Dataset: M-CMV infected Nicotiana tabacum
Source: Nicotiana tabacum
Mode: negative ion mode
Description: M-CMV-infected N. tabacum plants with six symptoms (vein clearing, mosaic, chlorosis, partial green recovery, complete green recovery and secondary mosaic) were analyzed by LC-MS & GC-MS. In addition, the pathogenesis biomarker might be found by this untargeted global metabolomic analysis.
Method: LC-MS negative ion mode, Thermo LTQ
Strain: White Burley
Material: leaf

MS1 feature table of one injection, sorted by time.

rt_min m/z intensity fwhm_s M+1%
1.71 529.5 2.2e3 4 -
1.71 373.2 1.7e3 2 -
1.71 206.3 1.3e3 4 -
1.71 244.5 1.0e3 4 -
1.71 220.2 1.0e3 2 -
1.71 433.2 9.9e2 3 -
1.71 272.1 7.4e2 3 -
1.72 328.1 4.4e3 3 26
1.72 331.1 3.1e3 2 30
1.72 393.1 1.6e3 1 -
1.72 236.0 9.4e2 6 -
1.73 354.9 5.4e3 2 23
1.73 190.1 1.9e3 3 -
1.73 160.3 1.9e3 4 -
1.73 351.1 1.6e3 2 -
1.73 311.1 7.1e2 4 -
1.74 666.3 2.9e3 3 37
1.74 201.1 2.9e3 2 -
1.75 429.2 1.5e3 2 -
1.75 217.1 1.4e3 4 -
1.75 257.2 1.2e3 5 -
1.75 515.1 1.0e3 3 54
1.75 246.1 9.7e2 5 -
1.76 187.1 3.6e3 3 -
1.76 230.9 3.4e3 2 -
1.76 577.3 1.9e3 2 33
1.76 403.2 1.7e3 2 -
1.76 560.4 6.7e2 2 56
1.76 376.7 6.4e2 5 -
1.76 337.2 1.0e3 4 -
1.77 267.1 1.1e3 4 -
1.77 264.2 8.8e2 5 -
1.78 447.3 1.9e3 3 34
1.78 431.2 1.3e3 3 40
1.78 379.2 7.9e2 3 -
1.79 293.1 1.7e3 2 30
1.79 263.1 1.3e3 3 -
1.79 369.2 1.1e3 3 -
1.80 343.1 5.2e3 2 16
1.80 417.3 3.2e3 2 26
1.80 262.2 1.5e3 3 -
1.80 208.0 1.3e3 2 -
1.80 416.4 8.2e2 6 -
1.80 398.2 6.7e2 1 -
1.81 258.2 2.5e3 2 30
1.81 317.1 2.1e3 3 -
1.81 314.1 8.0e2 2 -
1.81 370.1 7.4e2 3 -
1.81 350.8 7.3e2 2 -
1.81 371.2 7.0e2 3 -
1.81 250.4 2.0e3 8 -
1.81 236.1 1.4e3 3 -
1.81 374.8 1.1e3 3 -
1.81 335.1 6.4e2 4 -
1.81 390.8 6.2e2 3 -
1.82 504.2 5.8e3 2 -
1.82 160.2 1.4e3 4 -
1.82 275.1 7.6e2 6 -
1.83 327.0 8.0e2 1 -
1.83 572.3 7.5e2 3 53
1.84 287.0 2.6e3 2 23
1.85 429.1 2.7e3 2 22
1.85 178.3 2.4e3 3 -
1.85 335.5 2.1e3 2 31
1.85 243.1 1.5e3 2 -
1.85 672.4 9.9e2 2 -
1.85 313.2 8.4e2 4 -
1.85 473.4 6.8e2 7 40
1.86 381.2 2.8e3 2 35
1.86 387.3 8.9e2 2 -
1.86 206.2 7.5e2 7 -
1.86 324.7 6.3e2 4 -
1.87 295.1 2.2e3 2 -
1.88 433.1 1.7e3 2 45
1.88 232.1 1.4e3 4 -
1.88 311.2 1.2e3 2 -
1.88 277.2 9.0e2 5 -
1.89 345.1 3.6e3 3 25
1.89 504.3 3.3e3 2 -
1.89 284.6 2.7e3 3 -
1.89 329.3 1.9e3 2 -
1.89 391.2 7.4e2 6 -
1.89 390.1 6.3e2 2 -
1.90 337.2 2.5e3 2 27
1.90 398.8 1.8e3 3 -
1.90 303.0 8.5e2 4 -
1.91 230.0 2.1e3 3 -
1.91 231.1 1.9e3 4 -
1.91 243.1 1.9e3 2 -
1.91 385.2 1.7e3 2 -
1.91 452.2 1.4e3 2 -
1.91 556.6 1.4e3 2 -
1.91 244.0 1.3e3 3 -
1.91 218.0 1.3e3 2 -
1.91 344.2 1.3e3 2 -
1.91 217.1 1.2e3 3 -
1.91 343.1 1.2e3 2 -
1.91 555.5 1.0e3 2 -
1.91 451.1 9.1e2 4 -
1.91 334.1 8.2e2 6 -
